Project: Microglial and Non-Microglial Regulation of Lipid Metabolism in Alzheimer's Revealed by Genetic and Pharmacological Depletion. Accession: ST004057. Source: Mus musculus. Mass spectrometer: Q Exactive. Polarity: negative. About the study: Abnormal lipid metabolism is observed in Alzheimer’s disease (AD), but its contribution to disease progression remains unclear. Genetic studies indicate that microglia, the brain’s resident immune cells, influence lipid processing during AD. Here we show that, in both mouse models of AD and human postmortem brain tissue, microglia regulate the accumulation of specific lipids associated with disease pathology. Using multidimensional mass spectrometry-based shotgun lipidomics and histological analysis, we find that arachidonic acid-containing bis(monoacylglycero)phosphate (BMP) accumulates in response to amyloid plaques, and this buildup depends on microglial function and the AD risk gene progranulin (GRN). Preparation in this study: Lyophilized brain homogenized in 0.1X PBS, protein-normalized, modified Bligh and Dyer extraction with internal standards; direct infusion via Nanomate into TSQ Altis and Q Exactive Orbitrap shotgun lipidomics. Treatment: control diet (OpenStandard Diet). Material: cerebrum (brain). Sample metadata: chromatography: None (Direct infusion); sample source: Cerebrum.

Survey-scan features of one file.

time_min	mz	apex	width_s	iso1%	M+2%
3.66	918.945	1.2e4	5	-	-
3.66	892.616	1.2e4	5	-	-
3.66	840.529	1.1e4	5	-	-
3.66	912.565	1.0e4	5	-	-
3.66	575.946	1.0e4	8	-	-
3.66	610.280	9.8e3	17	-	-
3.66	719.466	9.7e3	5	-	-
3.66	759.535	9.3e3	10	-	-
3.66	861.593	9.0e3	9	-	-
3.67	608.284	3.5e4	14	-	-
3.67	651.386	3.2e4	5	30	-
3.67	879.498	3.0e4	5	-	-
3.67	760.985	2.3e4	5	-	-
3.67	784.484	2.1e4	5	-	-
3.67	700.525	2.0e4	12	-	-
3.67	808.568	2.0e4	5	-	-
3.67	776.507	2.0e4	5	-	-
3.67	768.955	1.9e4	8	-	-
3.67	618.359	1.8e4	5	-	-
3.67	723.477	1.8e4	5	-	-
3.67	678.463	1.7e4	3	-	-
3.67	775.933	1.7e4	6	-	-
3.67	559.471	1.5e4	4	-	-
3.67	820.947	1.4e4	19	-	-
3.67	603.373	1.4e4	5	-	-
3.67	887.607	1.3e4	11	-	-
3.67	816.530	1.3e4	12	-	-
3.67	795.442	1.2e4	8	-	-
3.67	719.285	1.2e4	13	-	-
3.67	638.294	1.0e4	5	-	-
3.67	559.346	9.3e3	4	-	-
3.67	667.942	9.3e3	2	-	-
3.67	660.551	8.8e3	9	-	-
3.67	614.462	8.7e3	3	-	-
3.67	877.937	8.6e3	5	-	-
3.67	861.230	8.5e3	5	-	-
3.68	735.978	2.9e4	6	-	-
3.68	594.961	2.6e4	6	-	-
3.68	604.324	1.1e4	10	-	-
3.70	660.447	7.4e3	6	-	-
3.73	616.360	1.1e4	6	-	-
3.73	795.515	1.1e4	6	-	-
3.73	858.925	6.4e3	2	-	-
3.76	751.545	2.7e4	4	-	-
3.76	684.539	2.6e4	7	51	-
3.76	741.381	2.6e4	4	44	-
3.76	564.534	2.5e4	3	-	-
3.76	764.522	2.4e4	5	-	-
3.76	591.476	2.3e4	3	-	-
3.76	759.464	2.2e4	6	-	-
3.76	669.456	2.2e4	3	-	-
3.76	943.537	1.9e4	3	-	-
3.76	798.535	1.8e4	6	-	-
3.76	557.308	1.7e4	4	-	-
3.76	841.499	1.6e4	5	-	-
3.76	778.573	1.5e4	4	-	-
3.76	970.840	1.3e4	4	-	-
3.76	585.363	1.3e4	4	-	-
3.76	555.440	1.3e4	6	-	-
3.76	768.544	1.3e4	7	-	-
3.76	585.508	1.2e4	6	-	-
3.76	660.387	1.1e4	4	-	-
3.76	644.385	1.1e4	4	-	-
3.76	777.510	1.1e4	3	-	-
3.76	683.306	1.1e4	6	-	-
3.76	596.469	1.1e4	5	-	-
3.76	818.531	1.0e4	6	-	-
3.76	564.340	1.0e4	5	-	-
3.76	809.572	9.8e3	7	-	-
3.76	600.511	8.9e3	5	-	-
3.76	674.949	8.6e3	8	-	-
3.76	736.438	8.6e3	4	-	-
3.76	969.944	8.5e3	6	-	-
3.76	775.530	8.0e3	4	-	-
3.76	917.486	8.0e3	8	-	-
3.76	675.484	7.9e3	4	-	-
3.76	984.822	7.5e3	5	-	-
3.79	559.347	9.1e3	4	-	-
3.79	843.592	7.9e3	5	-	-
3.79	602.426	7.4e3	7	-	-
3.79	774.962	5.7e3	3	-	-
3.79	973.835	2.1e4	6	-	-
3.79	768.954	1.9e4	4	-	-
3.79	890.929	7.1e3	2	-	-
3.80	824.958	7.4e3	4	-	-
3.80	634.946	7.1e3	6	-	-
3.80	842.948	5.8e3	3	-	-
3.81	689.412	6.1e3	4	-	-
3.84	713.993	1.4e4	5	-	-
3.84	593.448	7.8e3	6	-	-
3.86	762.999	9.3e3	4	-	-
3.86	818.532	9.0e3	5	-	-
3.86	651.404	8.2e3	5	-	-
3.86	614.462	8.0e3	6	-	-
3.86	984.935	7.5e3	7	-	-
3.86	660.446	7.3e3	3	-	-
3.86	711.476	7.3e3	4	-	-
3.86	840.529	6.8e3	9	-	-
3.86	564.278	6.0e3	7	-	-
3.86	977.929	5.7e3	5	-	-
3.86	560.453	9.9e3	6	-	-
3.86	553.279	9.6e3	10	-	-
3.87	703.516	7.9e3	8	-	-
3.87	617.945	7.6e3	4	-	-
3.87	729.455	6.6e3	5	-	-
3.88	941.802	2.8e4	2	-	-
3.88	643.445	1.6e4	6	-	-
3.88	589.185	1.4e4	4	-	-
3.88	761.949	9.0e3	8	-	-
3.88	616.360	8.6e3	4	-	-
3.88	880.508	8.3e3	5	-	-
3.88	747.496	8.1e3	7	-	-
3.88	584.354	7.9e3	6	-	-
3.88	557.455	7.4e3	4	-	-
3.88	877.938	6.8e3	6	-	-
3.91	771.392	2.1e4	5	75	-
3.91	741.381	1.9e4	4	-	-
3.91	828.458	1.9e4	5	-	-
3.92	632.328	2.5e4	5	34	-
3.92	887.476	2.3e4	5	-	-
3.92	943.538	1.5e4	2	-	-
3.92	680.955	9.5e3	9	-	-
3.92	689.393	9.1e3	7	-	-
3.92	917.486	9.0e3	5	-	-
3.92	973.547	8.1e3	3	-	-
3.92	970.840	5.7e3	3	-	-
3.93	714.496	5.9e3	7	-	-
3.94	722.512	3.1e4	3	-	-
3.94	724.483	2.9e4	7	-	-
3.94	835.585	2.6e4	6	-	-
3.94	724.430	2.5e4	4	-	-
3.94	684.539	2.3e4	5	-	-
3.94	725.488	2.2e4	3	-	-
3.94	776.558	2.1e4	4	-	-
3.94	894.941	2.0e4	3	-	-
3.94	802.558	2.0e4	3	51	-
3.94	728.558	1.9e4	4	-	-
3.94	834.485	1.9e4	3	-	-
3.94	815.562	1.9e4	6	-	-
3.94	798.535	1.8e4	7	-	-
3.94	674.396	1.7e4	6	-	-
3.94	785.488	1.7e4	3	-	-
3.94	609.287	1.7e4	8	-	-
3.94	600.511	1.5e4	3	-	-
3.94	739.438	1.4e4	3	-	-
3.94	892.531	1.3e4	3	-	-
3.94	861.592	1.1e4	5	-	-
3.94	985.852	1.1e4	9	-	-
3.94	843.592	1.0e4	8	-	-
3.94	571.109	1.0e4	4	-	-
3.94	874.605	9.8e3	3	-	-
3.94	660.551	8.9e3	3	-	-
3.94	691.526	8.6e3	3	-	-
3.95	642.944	3.4e4	3	-	-
3.95	735.978	3.3e4	3	-	-
3.95	749.993	3.3e4	4	-	-
3.95	772.526	3.2e4	3	-	-
3.95	626.949	2.4e4	3	-	-
3.95	813.547	2.3e4	4	-	-
3.95	601.360	2.2e4	3	-	-
3.95	776.507	2.2e4	5	-	-
3.95	806.529	1.9e4	6	-	-
3.95	565.518	1.8e4	2	-	-
3.95	559.471	1.6e4	2	-	-
3.95	669.456	1.6e4	6	-	-
3.95	892.616	1.5e4	2	-	-
3.95	557.308	1.4e4	5	-	-
3.95	593.179	1.4e4	4	-	-
3.95	721.281	1.3e4	4	-	-
3.95	696.466	1.3e4	4	-	-
3.95	887.607	1.3e4	4	-	-
3.95	853.577	1.2e4	4	-	-
3.95	956.921	1.1e4	8	-	-
3.95	644.385	1.1e4	4	-	-
3.95	907.531	5.6e3	6	-	-
3.95	596.470	5.6e3	5	-	-
3.95	604.965	5.5e3	8	-	-
3.96	718.464	2.0e4	3	-	-
3.96	583.471	1.4e4	3	-	-
3.96	639.461	9.0e3	7	-	-
3.96	568.537	8.5e3	3	-	-
3.96	856.507	7.9e3	5	-	-
3.96	585.508	7.3e3	7	-	-
3.96	550.518	6.5e3	6	-	-
